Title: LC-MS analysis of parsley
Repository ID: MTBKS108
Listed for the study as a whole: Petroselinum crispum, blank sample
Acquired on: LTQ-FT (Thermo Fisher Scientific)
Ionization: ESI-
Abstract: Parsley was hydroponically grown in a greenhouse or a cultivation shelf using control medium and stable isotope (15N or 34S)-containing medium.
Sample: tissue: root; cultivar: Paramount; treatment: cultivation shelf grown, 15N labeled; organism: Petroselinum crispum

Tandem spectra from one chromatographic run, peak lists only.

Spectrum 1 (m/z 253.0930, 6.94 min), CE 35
88.9801 2
132.9742 3
206.9597 100
208.9801 3
224.9165 3

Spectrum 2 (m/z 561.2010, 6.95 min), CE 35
415.0453 42
470.8911 35
474.1548 5
498.7433 6
515.1003 100
516.9406 41
517.9708 8
526.7886 9
543.6650 29

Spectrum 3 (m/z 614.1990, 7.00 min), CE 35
467.9065 42
482.6756 29
484.2928 54
509.0512 34
523.9421 54
525.7730 100
540.8785 51
568.0156 36
570.8403 77
606.7685 44

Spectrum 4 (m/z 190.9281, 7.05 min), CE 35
146.8208 100

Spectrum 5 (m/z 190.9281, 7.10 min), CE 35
146.8454 100

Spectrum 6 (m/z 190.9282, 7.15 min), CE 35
146.9332 100

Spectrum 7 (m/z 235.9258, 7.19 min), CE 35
145.8234 100
191.7654 13

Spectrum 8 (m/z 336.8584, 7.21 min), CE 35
146.8869 23
190.9214 100
206.9278 4
262.9141 14
274.7876 5
290.9234 26
292.9450 87
306.8023 9

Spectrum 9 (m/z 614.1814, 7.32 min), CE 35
426.0098 42
463.9963 19
524.4984 19
525.7036 45
546.9172 24
569.9193 58
578.0605 20
584.8459 27
590.9111 100
595.6676 38

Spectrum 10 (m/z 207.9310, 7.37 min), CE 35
145.9329 67
161.1240 7
162.0751 22
163.1598 5
163.8692 100

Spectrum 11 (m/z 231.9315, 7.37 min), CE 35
185.7850 3
187.9201 100

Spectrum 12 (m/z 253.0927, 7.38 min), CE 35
180.7788 2
207.0584 100
209.0570 6
234.8058 6

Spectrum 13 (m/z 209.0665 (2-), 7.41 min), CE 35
146.8219 3
163.0539 100
164.8516 10
181.1023 5

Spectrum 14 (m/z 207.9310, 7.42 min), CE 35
145.8758 100
161.0439 10
162.0460 50
165.1067 3
179.7976 5

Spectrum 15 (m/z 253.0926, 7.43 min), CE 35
207.0608 100
208.9916 7
235.1627 3

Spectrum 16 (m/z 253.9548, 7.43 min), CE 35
180.9277 7
184.1364 12
192.9504 12
194.1085 17
207.0951 14
208.0131 91
210.1123 18
211.0353 10
226.0390 13
235.9381 100

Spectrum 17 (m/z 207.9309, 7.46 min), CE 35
145.9440 100
160.9821 7
162.0928 35

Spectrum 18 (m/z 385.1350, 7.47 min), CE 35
140.9314 2
339.1153 100
341.0315 4
367.0635 5

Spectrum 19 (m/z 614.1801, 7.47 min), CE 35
262.0240 38
467.8713 60
505.1829 18
523.6469 28
526.1222 12
540.3542 20
568.3017 56
570.8941 20
571.8792 27
591.3773 100

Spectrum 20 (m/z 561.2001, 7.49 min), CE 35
269.0385 34
469.4893 49
473.8673 84
485.8692 20
504.7536 34
505.8259 30
514.8478 54
537.6049 100
542.5165 25
551.8130 60

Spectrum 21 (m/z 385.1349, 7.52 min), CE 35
339.1092 100
339.9742 3
366.8689 4

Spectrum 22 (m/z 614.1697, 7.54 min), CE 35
470.0054 100
523.8112 78
525.5375 24
567.5568 71
568.8963 28
570.0772 24
583.7700 32
590.4788 35
591.5278 73
595.5005 52

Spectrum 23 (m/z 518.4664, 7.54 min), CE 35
363.1687 21
390.8395 24
429.0550 16
430.1831 72
455.8710 53
471.7953 71
499.9547 42
500.8967 100
502.5577 34

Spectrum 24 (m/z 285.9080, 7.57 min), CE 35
239.8611 100
242.1147 5

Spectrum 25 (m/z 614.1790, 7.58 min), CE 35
468.2242 55
523.8940 84
524.9223 59
554.1942 21
568.6898 20
580.1822 24
590.8143 100
591.8177 34
595.8289 18
605.2618 75

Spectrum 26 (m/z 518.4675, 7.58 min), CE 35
370.7217 53
372.0532 63
429.2380 37
430.4934 26
452.2198 42
471.9702 50
474.1198 100
492.3384 29
500.7529 27
501.3906 42

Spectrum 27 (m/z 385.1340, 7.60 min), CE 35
238.7832 2
339.1916 100
341.4229 3
366.8819 4

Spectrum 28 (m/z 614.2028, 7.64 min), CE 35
387.1778 25
479.7469 24
481.5316 12
483.2313 13
523.7308 13
525.6985 45
536.1779 61
567.9100 100
569.5211 17
591.1531 98

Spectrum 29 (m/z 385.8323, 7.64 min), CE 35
339.2938 100
340.1258 46
367.7564 2

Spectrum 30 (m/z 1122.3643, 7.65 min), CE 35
1058.1777 100

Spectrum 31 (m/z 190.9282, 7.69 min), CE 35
146.9073 100

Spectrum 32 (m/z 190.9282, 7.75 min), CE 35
146.9205 100

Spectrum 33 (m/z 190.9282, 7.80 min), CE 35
146.8271 100

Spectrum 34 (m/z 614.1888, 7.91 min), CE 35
469.8554 34
523.7853 100
526.7337 10
538.6859 23
555.7805 9
567.9861 100
570.9637 19
590.9113 24
595.9603 25

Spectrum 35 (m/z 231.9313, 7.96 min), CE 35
187.9440 100

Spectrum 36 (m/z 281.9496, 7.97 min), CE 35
125.1136 4
235.9978 100
237.8813 4

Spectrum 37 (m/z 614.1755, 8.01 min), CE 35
468.0660 13
469.8701 31
481.8831 26
523.9975 19
525.7251 56
539.7871 44
543.6971 48
567.8411 100
591.5944 51
596.9343 31

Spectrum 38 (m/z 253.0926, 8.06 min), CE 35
207.0430 100
208.9344 5
234.9317 4

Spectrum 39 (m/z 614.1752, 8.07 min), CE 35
308.9761 28
434.7457 11
467.6924 13
521.9815 34
524.9142 14
545.8945 26
567.7544 100
568.9212 26
569.9366 9
593.9011 8

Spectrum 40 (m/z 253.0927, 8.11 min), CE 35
181.0833 3
206.9547 100
208.9875 5

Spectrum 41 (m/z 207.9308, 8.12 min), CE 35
145.8961 100
161.1285 12
162.0325 32
162.8652 7
189.9489 4

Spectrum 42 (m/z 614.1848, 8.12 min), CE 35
181.8798 29
470.0974 17
523.7462 100
525.8378 16
555.7381 29
568.4141 58
570.2904 64
583.2899 25
584.1341 16
595.5543 23

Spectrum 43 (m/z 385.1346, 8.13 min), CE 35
339.1596 100
340.0634 2
341.8229 3

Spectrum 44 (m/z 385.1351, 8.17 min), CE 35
339.2307 100
340.9697 5
361.1324 8
367.0114 4

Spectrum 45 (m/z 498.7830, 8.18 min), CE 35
190.9613 45
322.0640 12
352.7634 100
371.9563 20
408.8771 46
452.1446 10
452.7703 18
455.3090 10
476.1770 75
489.3581 15

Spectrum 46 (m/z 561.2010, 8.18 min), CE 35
356.1740 26
471.8127 40
473.4103 27
475.9071 43
485.9398 24
487.0472 100
498.7391 51
514.7277 27
515.9946 52
516.6218 52

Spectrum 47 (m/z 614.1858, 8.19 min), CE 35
378.0244 11
479.5705 17
481.8254 20
523.9461 12
567.8007 100
569.7970 15
591.5679 36

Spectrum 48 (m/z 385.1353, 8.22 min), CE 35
339.2347 100
339.9615 2
366.9282 5
371.2944 2

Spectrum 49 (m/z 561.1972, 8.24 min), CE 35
414.7611 100
431.4777 44
472.0838 62
476.4027 83
488.0374 44
515.0904 53
517.0384 91
527.8509 39
532.8757 79
542.8968 71

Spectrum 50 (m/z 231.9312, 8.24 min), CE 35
187.8696 100
214.1614 3

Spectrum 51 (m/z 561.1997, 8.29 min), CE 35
414.7472 29
470.8098 100
473.1400 47
473.9876 25
476.8363 39
481.4838 29
515.2962 96
517.9976 55
538.3613 56
543.9613 23

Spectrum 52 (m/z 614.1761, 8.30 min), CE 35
433.8807 7
452.1467 38
467.9638 36
479.8077 8
496.2881 41
523.7591 100
525.0159 10
582.8924 21
594.0535 7
595.3781 23

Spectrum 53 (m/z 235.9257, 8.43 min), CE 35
145.9079 100
191.2442 8
191.9509 16

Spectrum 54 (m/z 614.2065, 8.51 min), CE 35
377.8844 35
432.3696 18
486.0547 22
523.9754 100
541.4677 47
550.7538 62
568.1978 44
571.0151 31
582.0572 64
597.0066 19

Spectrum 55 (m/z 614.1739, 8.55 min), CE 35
306.0992 33
468.2890 100
523.8979 31
525.5505 40
567.7476 41
570.1647 46
579.9122 47
582.8596 31
591.3118 83
599.5121 30

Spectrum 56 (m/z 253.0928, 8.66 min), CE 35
160.9464 2
206.9317 100

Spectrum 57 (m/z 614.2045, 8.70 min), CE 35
447.9058 11
467.7889 47
469.9353 21
524.0919 47
526.5475 22
567.7488 100
569.4268 33
571.0001 36
591.6585 25
596.8312 39

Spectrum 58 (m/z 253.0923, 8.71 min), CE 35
162.9690 4
207.0320 100
208.9654 3

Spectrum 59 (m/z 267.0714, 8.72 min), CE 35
103.0821 7
118.8445 5
161.0663 17
166.0554 4
194.9966 12
212.8257 11
221.1270 100
223.0991 21
239.0281 4
249.0538 26

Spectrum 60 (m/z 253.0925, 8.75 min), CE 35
88.8753 2
163.0542 3
179.0446 2
207.0223 100
208.9128 7
234.8033 3

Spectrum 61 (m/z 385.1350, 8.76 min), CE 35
294.9807 6
297.0480 2
339.1345 100
341.0101 4
342.0562 2
348.9229 2
355.7482 3
356.8844 5
366.9735 6
375.9048 4

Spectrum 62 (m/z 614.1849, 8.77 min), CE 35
433.8885 100
468.0837 35
499.9471 64
507.9164 47
523.6893 22
524.6414 29
527.8685 27
568.0334 71
582.3546 43
590.9190 85

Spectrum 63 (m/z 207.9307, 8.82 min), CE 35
100.0804 4
135.9714 2
145.9114 100
148.9117 3
160.9658 2
162.0176 51
180.1651 3

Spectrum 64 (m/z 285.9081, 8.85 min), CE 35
239.9161 100
241.9983 8

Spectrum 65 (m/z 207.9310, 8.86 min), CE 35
145.8859 100
161.1834 13
162.0561 37
190.0285 2
191.1721 3

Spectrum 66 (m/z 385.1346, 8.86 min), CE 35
313.0591 4
329.0548 3
339.1524 100
340.0064 6
340.8923 3
362.3145 5

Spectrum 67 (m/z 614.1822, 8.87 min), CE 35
468.0530 86
523.6602 46
543.4527 80
553.6134 53
563.8896 32
569.7721 26
582.6544 25
590.3000 100
599.6834 44
602.4951 55

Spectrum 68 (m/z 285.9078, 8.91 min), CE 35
126.0159 3
239.9412 100
241.9420 3
268.1276 3

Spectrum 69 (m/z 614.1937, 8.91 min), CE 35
377.9247 14
523.5980 40
527.0386 27
551.9323 27
572.7135 16
575.8489 29
581.2892 31
591.7645 100
595.4669 46
596.7425 18

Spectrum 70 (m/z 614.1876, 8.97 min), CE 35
469.8484 20
523.7469 23
525.7424 100
567.5833 41
569.0579 34
569.8079 56
595.8640 23

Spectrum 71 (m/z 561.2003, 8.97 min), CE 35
356.7529 24
384.9540 29
497.2646 40
499.2336 57
514.8328 100
516.7311 28
525.2862 98
542.8593 14
543.9711 34

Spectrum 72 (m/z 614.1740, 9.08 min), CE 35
289.2634 50
344.0461 53
524.6791 30
539.8232 52
542.7461 62
570.7073 35
586.0331 21
591.1362 62
596.0255 100
605.3062 84

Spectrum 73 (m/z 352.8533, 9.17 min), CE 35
190.8678 4
234.8433 3
261.2148 3
262.8167 100
264.9971 20
279.1222 5
281.0004 3
306.9944 15
308.8766 28
333.9076 3

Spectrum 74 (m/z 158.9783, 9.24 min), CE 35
114.8876 100
131.0007 5

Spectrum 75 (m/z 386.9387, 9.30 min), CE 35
272.9710 100

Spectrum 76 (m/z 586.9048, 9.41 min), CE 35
273.0311 3
429.0063 5
474.9724 7
542.1144 25
542.9503 100
544.7158 2
560.8145 3

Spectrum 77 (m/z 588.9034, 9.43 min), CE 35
273.0466 2
427.8353 2
429.0200 3
474.4935 2
475.2007 2
541.1793 3
542.0792 26
542.9155 100
543.6135 3

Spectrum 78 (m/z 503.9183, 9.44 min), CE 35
158.8973 3
272.9569 33
274.0196 16
275.0006 33
276.0842 5
386.9808 30
388.1923 36
389.0072 100
389.9487 33
458.9120 3

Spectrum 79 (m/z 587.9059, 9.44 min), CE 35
427.5029 2
428.2258 7
471.0455 2
473.0453 2
474.0272 2
540.8077 10
541.9315 100

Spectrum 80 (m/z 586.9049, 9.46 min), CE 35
273.2039 4
427.0060 22
471.2438 5
473.0767 5
510.9922 4
513.0179 4
540.8125 100
543.0278 4
543.9387 5
577.2144 4

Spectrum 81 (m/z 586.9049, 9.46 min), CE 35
273.0522 3
429.1874 2
474.4390 3
475.0928 9
542.8359 100
579.0598 5

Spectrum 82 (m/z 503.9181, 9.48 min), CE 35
158.9206 3
273.0215 33
274.0885 18
275.0160 32
276.0927 5
386.9803 31
388.1126 34
388.9602 100
389.9428 32
459.0243 2

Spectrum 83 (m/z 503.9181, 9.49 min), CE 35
159.0388 3
273.0513 30
274.0978 17
275.0675 31
276.0995 4
386.9939 29
388.1244 29
388.9693 100
390.0326 27
459.0741 3

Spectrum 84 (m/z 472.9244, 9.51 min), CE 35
427.0258 100

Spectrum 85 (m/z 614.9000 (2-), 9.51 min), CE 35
272.9679 8
387.0314 14
500.9061 100

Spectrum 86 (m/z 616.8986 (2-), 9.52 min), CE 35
273.0192 8
274.0777 3
275.0523 3
386.9094 9
388.0436 10
389.0404 15
500.9266 32
502.0626 59
503.0093 100

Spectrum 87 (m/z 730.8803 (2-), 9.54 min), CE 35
272.9417 11
386.9518 9
387.9726 6
500.9062 33
501.9485 32
502.9167 51
614.8768 26
615.8766 49
616.8453 100
1187.7395 9

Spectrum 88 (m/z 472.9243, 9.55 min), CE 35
426.9653 100

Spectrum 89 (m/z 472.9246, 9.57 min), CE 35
426.9829 100

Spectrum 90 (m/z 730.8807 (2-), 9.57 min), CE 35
273.0873 10
386.9495 9
387.9772 8
388.9882 10
500.9661 40
502.0247 35
502.9349 47
614.9094 28
615.9905 60
616.8519 100

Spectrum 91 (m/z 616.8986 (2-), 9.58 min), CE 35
273.0293 7
275.0259 4
386.9712 9
387.9962 6
389.0573 10
500.9158 27
501.9210 33
502.8920 100

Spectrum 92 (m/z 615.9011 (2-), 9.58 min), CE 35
273.0303 10
274.0886 5
386.9736 19
388.0476 13
500.9424 88
501.9857 100

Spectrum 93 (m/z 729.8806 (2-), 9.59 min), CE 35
273.0455 10
386.9247 13
387.9463 4
500.8442 66
501.9782 26
614.8109 100
615.8373 46
654.6711 4
655.8922 8
683.8770 3

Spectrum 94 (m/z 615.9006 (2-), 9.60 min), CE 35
272.9870 7
274.0609 3
386.9550 19
388.0858 10
500.8833 100
501.9783 71

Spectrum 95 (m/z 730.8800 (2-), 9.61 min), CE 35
272.9958 11
386.9402 12
388.9730 7
500.9150 34
501.9404 35
502.9200 52
614.8708 24
615.9446 65
616.8887 100
1187.7349 8

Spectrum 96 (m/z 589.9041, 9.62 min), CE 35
429.1349 13
474.8785 12
505.1645 10
542.9178 100
543.9542 25
544.9440 7
545.9943 7
560.9011 10
562.0593 25
570.0483 17

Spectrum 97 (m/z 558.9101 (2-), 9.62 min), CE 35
387.6525 61
400.9760 100
473.0063 46
485.0342 12
512.6611 17
513.2756 70
515.1185 79
530.8152 34
771.8574 13

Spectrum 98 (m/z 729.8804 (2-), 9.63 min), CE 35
272.9741 9
387.0276 9
387.9990 5
500.8640 76
501.9826 16
614.7726 100
615.9328 47
655.0565 5
656.0119 12
683.9651 4

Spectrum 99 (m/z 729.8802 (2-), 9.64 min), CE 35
273.0261 10
386.8903 19
387.9586 7
500.9053 77
501.8591 38
614.8140 100
615.9344 83
655.1146 7
656.0192 18
674.0084 6

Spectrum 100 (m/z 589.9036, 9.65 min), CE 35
429.0355 11
474.7334 6
475.9464 9
493.9779 24
540.9587 7
543.0860 100
544.2161 25
554.0672 9
562.1630 24
568.1988 19

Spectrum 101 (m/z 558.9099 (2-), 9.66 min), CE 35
160.0678 38
174.7635 54
441.8854 9
485.1726 100
502.9792 31
515.1382 96

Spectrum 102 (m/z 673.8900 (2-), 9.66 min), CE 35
541.8231 27
545.2443 24
559.7624 100
561.4398 61
599.8066 87
600.7709 10
605.1302 21
656.3152 23
662.0011 41

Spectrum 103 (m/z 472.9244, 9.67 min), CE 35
428.0220 31
429.0234 100

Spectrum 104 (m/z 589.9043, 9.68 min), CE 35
273.1542 24
429.0610 5
474.1821 8
475.7933 20
493.0451 30
512.8430 8
542.7202 100
544.0248 85
562.0262 24
580.7274 20

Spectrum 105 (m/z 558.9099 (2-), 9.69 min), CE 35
175.0805 38
512.8416 34
531.9739 100

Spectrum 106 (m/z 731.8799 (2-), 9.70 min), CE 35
272.9919 7
275.0689 7
500.8467 10
501.9287 31
502.8882 45
503.9103 37
615.0289 9
615.8796 25
616.9719 62
617.9271 100

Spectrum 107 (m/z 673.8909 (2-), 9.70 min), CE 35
558.6224 26
560.0618 60
601.1391 82
602.7383 55
617.1453 43
629.7281 38
645.7509 100
654.9446 77
655.9587 87

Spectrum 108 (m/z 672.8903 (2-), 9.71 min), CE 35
545.6887 7
556.1976 11
557.0585 13
577.5433 42
599.0035 40
617.0201 100
618.1417 4
644.8946 34
646.0960 94

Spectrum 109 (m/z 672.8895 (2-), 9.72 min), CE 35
273.7033 25
559.4126 30
586.1518 14
599.1241 45
600.0500 35
616.9312 100
642.8298 40
644.7708 23
662.4669 36
1071.8280 47

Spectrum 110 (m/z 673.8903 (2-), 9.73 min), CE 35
339.3850 95
545.2996 34
555.7737 100
600.1125 34

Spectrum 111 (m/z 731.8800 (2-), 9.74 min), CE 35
273.0401 5
386.8806 6
388.9211 6
500.9283 6
501.9193 30
503.0015 38
503.9284 42
615.7962 21
616.8466 40
617.9532 100

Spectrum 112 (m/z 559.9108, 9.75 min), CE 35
486.1326 29
504.0588 32
515.4710 44
531.8571 22
533.1323 100
537.9702 24
538.6186 29
559.9081 18

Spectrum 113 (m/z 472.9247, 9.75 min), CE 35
428.0065 42
429.0130 100

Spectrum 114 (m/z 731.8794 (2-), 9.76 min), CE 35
272.9915 7
388.9305 6
500.9042 13
501.9302 35
502.9269 35
503.9993 41
615.1190 7
615.9843 29
616.9748 46
617.8714 100

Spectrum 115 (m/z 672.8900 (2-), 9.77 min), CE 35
290.8095 19
556.1759 29
557.3705 42
599.1370 26
617.0067 31
617.7306 100
644.9612 80
662.6182 49

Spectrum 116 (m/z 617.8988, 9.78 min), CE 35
273.0123 4
275.0372 3
386.9948 7
387.9525 6
389.0010 12
500.9514 25
502.2192 22
502.9491 100
503.8742 12

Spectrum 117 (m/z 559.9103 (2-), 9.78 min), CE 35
413.9180 47
493.2231 69
512.9399 63
521.7590 100
531.2440 42
567.9387 96

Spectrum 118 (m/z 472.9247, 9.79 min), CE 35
427.9961 41
429.0180 100
